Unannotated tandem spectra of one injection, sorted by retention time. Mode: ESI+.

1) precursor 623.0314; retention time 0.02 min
245.9330	43
248.9817	45
269.9353	38
274.9355	38
287.9460	57
289.9400	66
309.9496	48
329.9546	38
331.9532	133
351.9596	110
353.9553	43
373.9618	52
393.9684	232
395.9687	43
411.9770	42
413.9766	161
415.9712	160
416.9590	44
455.9834	207
457.9800	62
475.9926	260
477.9888	452
478.9879	48
540.0063	999
541.0101	125
558.0147	303
559.0172	41
623.0320	960

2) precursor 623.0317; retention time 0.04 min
245.9341	41
269.9373	54
287.9463	59
289.9412	70
290.9281	42
291.9368	41
331.9545	120
333.9515	38
351.9583	93
353.9551	75
354.9439	37
373.9622	41
393.9691	264
395.9650	51
411.9832	36
413.9756	156
415.9693	152
455.9865	226
457.9790	55
475.9924	213
477.9886	408
478.9841	52
540.0057	974
541.0110	133
558.0195	373
559.0099	34
602.0192	42
623.0312	999

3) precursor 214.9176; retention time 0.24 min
98.9797	47
112.9211	45
130.9320	163
140.9153	218
148.9427	262
158.9041	76
158.9241	411
166.8921	40
166.9193	50
166.9504	259
176.9368	377
178.9737	60
189.9728	42
194.9102	76
194.9486	999
195.9564	60
196.9492	39
212.9551	159

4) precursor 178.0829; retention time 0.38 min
106.0715	42
110.0201	72
110.0460	409
110.0799	38
113.0457	35
120.0816	65
121.0443	34
134.0764	42
136.0585	65
148.0695	36
158.0179	35
162.0430	34
178.0827	999

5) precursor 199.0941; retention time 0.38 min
110.0481	42
111.0622	94
139.0702	107
151.0748	114
153.0875	999
154.0869	85
197.1174	45
199.0930	110

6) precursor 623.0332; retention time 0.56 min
247.9347	41
248.9770	42
287.9489	43
289.9440	86
290.9241	51
291.9388	50
311.9476	41
329.9522	42
331.9537	138
333.9505	39
349.9651	44
351.9601	104
353.9525	42
373.9716	44
391.9711	39
393.9724	306
395.9587	49
413.9762	179
415.9713	164
455.9906	206
457.9814	82
475.9958	225
477.9897	439
478.9934	58
540.0056	999
541.0098	157
558.0184	338
623.0311	965

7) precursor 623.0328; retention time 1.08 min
125.9900	43
204.9747	50
245.9370	42
269.9383	46
287.9457	62
289.9455	91
290.9279	43
311.9500	45
329.9581	47
331.9537	126
351.9630	120
353.9549	43
371.9671	45
373.9593	54
393.9707	252
411.9824	45
413.9756	176
415.9758	149
455.9887	193
457.9825	67
475.9932	244
477.9893	376
478.9842	69
540.0081	999
541.0073	130
558.0156	352
559.0245	45
623.0311	923

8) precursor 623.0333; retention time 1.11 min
125.9913	55
269.9368	39
287.9459	54
289.9436	71
290.9296	44
291.9352	45
329.9503	42
331.9532	147
333.9503	41
351.9609	72
352.9425	48
353.9512	58
373.9614	38
391.9763	47
393.9709	205
395.9700	59
413.9775	167
415.9725	137
455.9869	206
457.9859	75
475.9947	265
477.9908	388
478.9843	64
540.0069	999
541.0093	123
558.0156	321
559.0250	40
623.0311	906

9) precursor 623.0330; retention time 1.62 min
125.9905	58
247.9348	42
269.9378	47
287.9470	59
289.9447	83
290.9251	49
291.9401	52
292.9229	44
331.9524	135
351.9609	122
352.9442	41
353.9528	60
373.9599	55
391.9776	43
393.9686	246
395.9643	45
413.9768	159
415.9734	172
455.9862	222
457.9864	62
475.9971	226
477.9886	391
478.9836	54
540.0056	999
541.0023	125
558.0182	402
559.0289	56
623.0323	968

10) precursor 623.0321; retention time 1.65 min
269.9377	52
287.9493	51
289.9427	72
290.9279	76
291.9440	62
311.9478	47
329.9586	53
331.9561	146
333.9513	44
351.9597	101
352.9445	43
353.9556	53
373.9646	44
393.9684	255
395.9615	70
411.9758	50
413.9786	143
415.9730	157
455.9899	242
457.9796	61
475.9936	251
477.9883	413
478.9847	53
540.0056	999
541.0142	134
558.0164	360
559.0167	43
623.0308	942

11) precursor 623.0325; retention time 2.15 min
125.9892	53
245.9363	47
269.9401	45
287.9495	49
289.9415	88
290.9295	62
291.9382	62
331.9505	141
333.9503	70
349.9632	44
351.9586	91
352.9433	55
353.9520	63
373.9611	52
393.9708	249
395.9672	53
413.9765	190
415.9720	173
455.9880	253
457.9804	76
475.9922	278
477.9895	425
478.9815	51
540.0059	982
541.0070	144
558.0183	371
559.0120	44
623.0328	999

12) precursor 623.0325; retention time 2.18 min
248.9816	38
269.9388	50
287.9453	42
289.9389	60
290.9297	36
309.9520	40
329.9557	54
331.9541	146
351.9568	112
352.9475	40
353.9574	52
373.9618	54
391.9738	38
393.9716	230
395.9615	44
413.9773	127
415.9714	125
416.9702	37
455.9861	206
457.9828	81
475.9944	228
476.9972	39
477.9873	390
540.0060	999
541.0098	132
558.0162	337
559.0184	55
623.0322	798

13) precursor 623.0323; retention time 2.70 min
125.9873	34
204.9669	34
245.9383	43
287.9446	55
289.9441	81
290.9276	53
291.9420	39
329.9569	46
331.9528	155
351.9590	92
353.9532	66
373.9630	53
391.9805	36
393.9691	239
395.9662	36
411.9793	39
413.9750	166
415.9703	161
455.9855	217
457.9793	64
475.9908	240
477.9889	394
478.9802	56
494.0052	38
540.0072	999
541.0067	140
558.0155	356
623.0314	930

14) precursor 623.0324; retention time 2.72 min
125.9923	39
204.9747	37
269.9357	55
287.9486	49
289.9412	58
290.9281	40
291.9383	43
331.9532	117
333.9516	41
349.9666	37
351.9579	92
353.9558	60
373.9676	43
391.9724	44
393.9725	251
395.9688	47
413.9754	125
415.9688	114
455.9853	172
457.9818	64
475.9935	242
477.9929	297
478.9818	61
540.0057	999
541.0099	115
558.0139	302
559.0241	44
623.0311	882

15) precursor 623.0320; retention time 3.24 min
269.9341	39
274.9298	33
287.9496	37
289.9456	70
290.9248	51
309.9488	42
329.9598	52
331.9509	94
333.9489	66
349.9616	32
351.9587	69
353.9533	48
373.9632	51
391.9777	39
393.9699	225
395.9669	39
413.9749	161
415.9684	138
455.9875	222
457.9819	67
475.9936	281
477.9897	444
478.9853	50
540.0068	999
541.0123	112
558.0152	307
559.0147	32
623.0317	874

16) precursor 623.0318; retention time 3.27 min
267.9422	48
269.9354	53
287.9474	49
289.9416	83
290.9278	43
291.9373	54
292.9227	38
311.9433	41
329.9547	39
331.9561	130
351.9570	92
353.9531	56
373.9678	46
391.9720	39
393.9686	233
395.9648	45
413.9722	180
415.9690	153
455.9855	185
457.9872	70
475.9939	228
477.9895	406
478.9787	56
540.0052	999
541.0115	137
558.0175	359
559.0278	43
623.0305	888

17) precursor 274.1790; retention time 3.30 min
95.0489	37
95.0888	48
109.0432	37
123.0732	32
135.1112	37
145.1024	72
146.0971	45
161.0519	32
172.0636	38
172.1154	107
173.1163	100
177.1291	32
184.0739	37
196.0904	31
201.0453	31
212.1070	39
213.1302	51
215.0918	47
220.0953	36
256.1345	43
256.1682	40
257.0419	38
259.1463	60
272.1786	46
272.2037	92
274.1801	999

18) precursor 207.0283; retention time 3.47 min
107.0890	52
117.0596	61
121.0285	173
137.0830	89
139.0784	74
148.9876	123
149.0210	999
151.0176	64
192.0896	52

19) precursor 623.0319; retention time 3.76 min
125.9905	54
204.9732	42
245.9356	44
269.9406	58
287.9464	63
289.9421	102
290.9284	60
291.9435	40
329.9591	51
331.9521	128
351.9582	100
353.9527	68
373.9580	44
391.9729	39
393.9716	241
395.9671	45
413.9762	179
415.9730	160
416.9600	48
455.9883	215
457.9859	71
475.9916	275
477.9878	394
478.9871	54
540.0072	978
541.0054	104
558.0195	331
623.0317	999

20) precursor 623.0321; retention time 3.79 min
125.9909	42
287.9467	51
289.9401	69
290.9247	38
291.9379	49
311.9482	37
329.9547	38
331.9507	122
333.9479	50
351.9587	119
353.9562	55
354.9391	40
373.9638	44
391.9756	37
393.9691	217
395.9655	41
413.9766	146
415.9711	129
455.9877	206
457.9894	59
475.9922	195
477.9886	402
478.9897	58
540.0060	999
541.0087	129
558.0186	320
559.0184	50
623.0319	876

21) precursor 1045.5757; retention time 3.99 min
255.2079	60
335.2345	127
336.2420	41
353.2430	55
411.2498	42
460.2516	424
461.2557	93
462.2455	54
478.2605	999
479.2651	315
480.2664	102
496.2716	861
497.2740	249
498.2785	90
512.2633	34
514.2830	783
515.2839	175
516.2849	63
518.2567	43
532.2938	343
533.2962	93
534.3007	41
536.2644	471
537.2655	104
554.2811	49
1027.5636	32

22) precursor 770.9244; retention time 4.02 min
335.2035	97
335.2322	229
337.2580	74
353.2494	228
371.2529	123
391.2055	142
393.1518	74
402.1776	71
403.1667	75
421.1752	75
423.1874	83
460.2563	242
461.2461	97
462.2655	253
463.2856	85
478.2655	639
479.2673	215
480.2612	154
496.2709	999
497.2258	116
497.2802	290
498.2379	83
498.2871	162
514.2775	602
515.2648	169
515.2941	203
516.2693	71
536.2633	100

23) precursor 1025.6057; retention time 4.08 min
141.0155	69
151.1123	151
257.2282	79
283.2398	405
284.2442	104
301.1902	63
301.2509	999
302.2545	281
303.2575	63
319.2616	235
335.2381	148
336.2373	79
337.2544	67
353.2470	65
460.2489	337
461.2525	70
462.2623	250
463.2719	99
476.2419	102
478.2614	603
479.2584	138
480.2806	256
494.2583	84
496.2730	381
497.2683	89
498.2845	104
514.2704	207
515.2742	67

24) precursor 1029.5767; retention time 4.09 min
335.2353	36
337.2521	119
338.2551	35
460.2504	122
461.2548	38
462.2657	999
463.2698	289
464.2683	68
478.2615	218
479.2662	64
480.2765	526
481.2805	146
482.2797	36
496.2711	85
498.2873	366
499.2900	102
514.2808	114
515.2883	31
516.2979	150
517.3020	38

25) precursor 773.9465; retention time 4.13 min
337.2514	160
338.2563	44
462.2662	999
463.2701	296
464.2684	90
480.2769	424
481.2807	123
482.2782	41
498.2871	273
499.2894	87
516.2991	99
517.3022	31

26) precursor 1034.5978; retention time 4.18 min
337.2509	128
338.2545	38
462.2658	999
463.2689	316
464.2673	94
480.2758	515
481.2792	166
482.2778	50
498.2863	327
499.2904	109
500.2874	35
516.2969	122
517.3003	40
1031.5909	73
1032.5966	47

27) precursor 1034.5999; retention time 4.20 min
337.2508	131
338.2544	37
462.2657	999
463.2690	320
464.2669	97
480.2763	537
481.2794	173
482.2772	55
498.2863	334
499.2893	112
500.2875	34
516.2963	125
517.2991	39
1031.5924	71
1032.5938	44

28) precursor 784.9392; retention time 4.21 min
337.2515	189
338.2544	51
395.2569	35
413.2647	102
462.2649	907
463.2693	292
464.2732	95
480.2779	406
481.2804	117
482.2832	43
484.2518	36
498.2885	258
499.2904	101
502.2620	82
516.2990	76
520.2711	176
521.2727	75
522.2614	31
538.2806	999
539.2817	297
540.2847	122

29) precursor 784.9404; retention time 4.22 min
319.2361	39
337.2511	214
413.2594	68
462.2667	984
463.2695	362
464.2668	77
465.2596	32
480.2756	417
481.2788	161
482.2779	46
484.2471	42
498.2866	272
499.2885	71
502.2586	84
516.2990	97
520.2695	248
521.2775	70
538.2804	999
539.2805	289
540.2838	111
541.2836	31

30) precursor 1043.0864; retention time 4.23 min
337.2501	46
462.2660	679
463.2697	212
464.2644	53
480.1673	32
480.2756	683
481.2817	234
482.2715	86
498.2877	878
499.2905	197
500.2975	66
516.2994	443
517.3015	135
518.2970	48
520.2687	57
521.2766	34
533.3226	35
538.2792	999
539.2840	294
540.2825	98
1013.5734	37
1031.5916	430
1032.5972	240
1033.5966	156
1034.6055	66

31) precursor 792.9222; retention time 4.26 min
319.2439	49
337.1958	31
337.2494	204
338.2552	52
462.2650	999
463.2742	206
464.2691	77
480.2801	417
481.2703	101
482.2819	56
498.2904	279
499.2894	76
500.2225	91
502.2008	43
502.2512	38
516.3021	101
518.2256	92
520.2480	42
520.2811	48
538.2176	43
538.2771	287
539.2795	89
540.2728	36
554.2453	62
555.2543	30
560.2640	40

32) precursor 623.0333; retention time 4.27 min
248.9786	36
269.9381	56
287.9466	47
289.9406	79
290.9271	43
291.9389	44
329.9570	44
331.9533	118
333.9469	37
351.9592	84
352.9452	36
353.9535	54
373.9599	42
393.9695	237
395.9673	50
413.9770	144
415.9736	135
455.9855	220
457.9825	53
475.9938	227
477.9883	405
478.9791	45
540.0054	999
541.0061	107
558.0188	363
559.0215	37
623.0322	956

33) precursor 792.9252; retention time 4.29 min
337.2439	127
338.2523	79
352.1649	44
413.2591	45
462.2663	999
463.2721	379
464.2205	52
464.2646	128
480.2791	386
481.2852	135
482.2842	57
498.2849	157
499.2766	50
500.2040	100
501.2343	41
502.2397	49
502.2618	50
516.3038	60
518.2418	52
520.2737	92
536.2407	44
538.1900	47
538.2789	349
539.2817	102
554.2353	77
560.2312	58
560.2668	62
561.2674	44

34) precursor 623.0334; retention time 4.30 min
125.9905	35
269.9373	55
274.9343	40
287.9492	43
289.9431	69
290.9294	54
291.9399	46
329.9580	42
331.9535	153
333.9453	36
349.9600	34
351.9596	99
353.9514	50
373.9624	42
393.9696	235
395.9660	48
413.9738	151
415.9728	127
455.9864	214
457.9778	58
475.9930	261
477.9894	413
478.9867	44
540.0054	999
541.0110	112
558.0174	351
559.0185	42
623.0313	980

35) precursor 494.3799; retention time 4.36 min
126.0221	999
145.1001	294
147.1156	529
157.0996	278
159.1152	430
161.1327	249
185.1334	282
199.1488	421
208.0626	394
209.1286	302
211.1483	294
213.1622	605
225.1636	225
227.1419	314
227.1786	249
241.1973	243
319.2335	267
325.2487	684
335.2360	301
337.2497	644
353.2516	352
355.2643	328
371.2573	272
397.3034	712
398.3072	338
462.2600	333
480.2793	182
494.3822	955

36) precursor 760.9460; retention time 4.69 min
339.2688	44
397.2646	72
464.2813	999
465.2841	290
466.2797	72
482.2925	165
483.2953	70
486.2608	96
500.3000	116
501.3091	34
504.2759	225
505.2811	74
522.2856	774
523.2875	202
524.2868	78

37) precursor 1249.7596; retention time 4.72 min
464.2795	442
465.2866	129
466.2801	52
482.2934	357
483.2951	117
484.2951	36
500.3026	999
501.3077	262
502.3026	105
999.6036	533
1000.6072	275
1001.6094	126
1002.6097	47

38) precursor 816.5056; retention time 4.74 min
215.1784	38
317.2092	354
318.2122	77
339.2670	112
340.2765	30
464.2816	999
465.2858	314
466.2838	92
482.2941	68

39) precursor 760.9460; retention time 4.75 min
339.2585	56
397.2726	132
464.2825	999
465.2850	307
466.2234	35
466.2845	136
467.2750	47
482.2860	154
483.2870	74
486.2661	101
487.2749	31
500.3066	130
501.3141	45
504.2766	232
505.2776	124
506.2739	42
522.1791	38
522.2841	779
523.2869	296
524.2878	94

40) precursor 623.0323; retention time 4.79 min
125.9904	38
245.9369	37
269.9356	51
274.9329	37
287.9420	45
289.9423	63
290.9267	40
291.9381	38
329.9603	39
331.9531	109
351.9600	94
352.9457	41
353.9568	51
373.9639	50
391.9752	41
393.9701	233
413.9755	169
415.9709	137
455.9866	183
457.9865	61
475.9935	254
477.9896	377
478.9852	52
540.0056	999
541.0061	125
558.0184	336
559.0173	46
623.0320	956

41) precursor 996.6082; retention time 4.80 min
339.2665	31
464.2814	999
465.2846	212
466.2816	39
482.2922	170
500.3037	131
501.3062	34

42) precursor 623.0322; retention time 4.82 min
125.9909	52
287.9499	60
289.9431	76
290.9257	43
291.9392	44
329.9584	46
331.9526	99
333.9454	42
351.9594	104
352.9490	37
353.9553	61
373.9648	50
391.9711	42
393.9692	259
395.9677	40
413.9763	165
415.9699	139
416.9619	36
455.9863	210
457.9853	60
475.9924	213
477.9907	405
478.9870	43
540.0068	999
541.0121	120
558.0168	332
559.0130	41
623.0320	930

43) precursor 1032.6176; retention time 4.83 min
371.1744	87
399.3235	38
464.2804	999
465.2838	298
466.2851	94
482.2945	232
483.2970	60
500.3037	238
501.3022	72
522.2873	66
538.2827	32

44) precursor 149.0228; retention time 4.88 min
110.0320	51
111.0335	69
121.0257	866
122.0116	74
122.0353	139
149.0210	999

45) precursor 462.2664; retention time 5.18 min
105.0690	311
117.0702	140
119.0842	211
126.0218	638
131.0829	343
133.0996	285
143.0844	249
145.1017	211
147.1169	215
149.1323	135
157.0971	341
159.1137	308
161.1309	431
171.1187	182
173.1333	176
183.1192	237
185.1299	265
199.1469	999
200.1550	182
208.0636	400
209.1317	162
213.1610	356
225.1620	158
243.1783	119
257.1805	144
319.2425	144
337.2562	180
462.2699	319

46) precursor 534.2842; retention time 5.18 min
104.1074	58
123.1129	42
147.0957	34
147.9675	70
148.0038	999
150.0031	82
159.1178	70
175.1447	48
184.0705	675
213.1556	48
219.1482	39
227.1807	42
295.2366	44
336.1108	33
337.2368	44
352.1387	33
359.2187	35
379.2534	34
462.2708	35
463.2622	31
471.2716	35
484.2511	382
485.2281	87
485.2566	75
486.2318	46
502.2730	33
503.2673	39
518.3306	57

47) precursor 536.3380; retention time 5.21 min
104.1062	169
107.0867	32
124.9965	53
148.0039	168
159.1127	39
184.0726	999
185.0615	32
484.2513	58
519.3299	45
536.3347	94

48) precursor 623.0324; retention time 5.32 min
125.9910	58
248.9747	35
289.9424	80
291.9389	49
311.9404	36
331.9523	112
333.9483	47
351.9561	68
353.9557	40
393.9717	246
395.9698	48
413.9764	184
415.9681	152
416.9621	45
455.9845	212
457.9799	54
475.9932	239
476.9964	44
477.9893	408
478.9756	50
493.9969	39
540.0057	999
541.0120	114
558.0160	363
559.0224	42
623.0334	946

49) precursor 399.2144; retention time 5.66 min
107.0517	23
107.0864	52
109.1035	24
119.0883	36
137.0651	24
145.0961	36
147.1178	47
157.0512	34
159.1194	46
161.1031	36
161.1332	53
163.1142	28
171.1211	25
173.1316	32
184.0800	25
213.1386	29
213.1671	27
237.2233	23
255.2114	61
257.1971	40
273.2234	31
276.1161	26
339.2440	61
341.2440	25
357.1989	30
397.2097	35
397.2548	123
399.2123	999

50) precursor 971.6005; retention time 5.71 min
321.1794	312
322.1845	76
339.1912	999
340.1943	206
341.2026	32

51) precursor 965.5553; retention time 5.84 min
321.1769	54
337.1744	999
337.2255	75
338.1751	180
338.2381	41
339.1903	218
340.1903	41

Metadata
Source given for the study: animalia
Acquired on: maXis
Preparation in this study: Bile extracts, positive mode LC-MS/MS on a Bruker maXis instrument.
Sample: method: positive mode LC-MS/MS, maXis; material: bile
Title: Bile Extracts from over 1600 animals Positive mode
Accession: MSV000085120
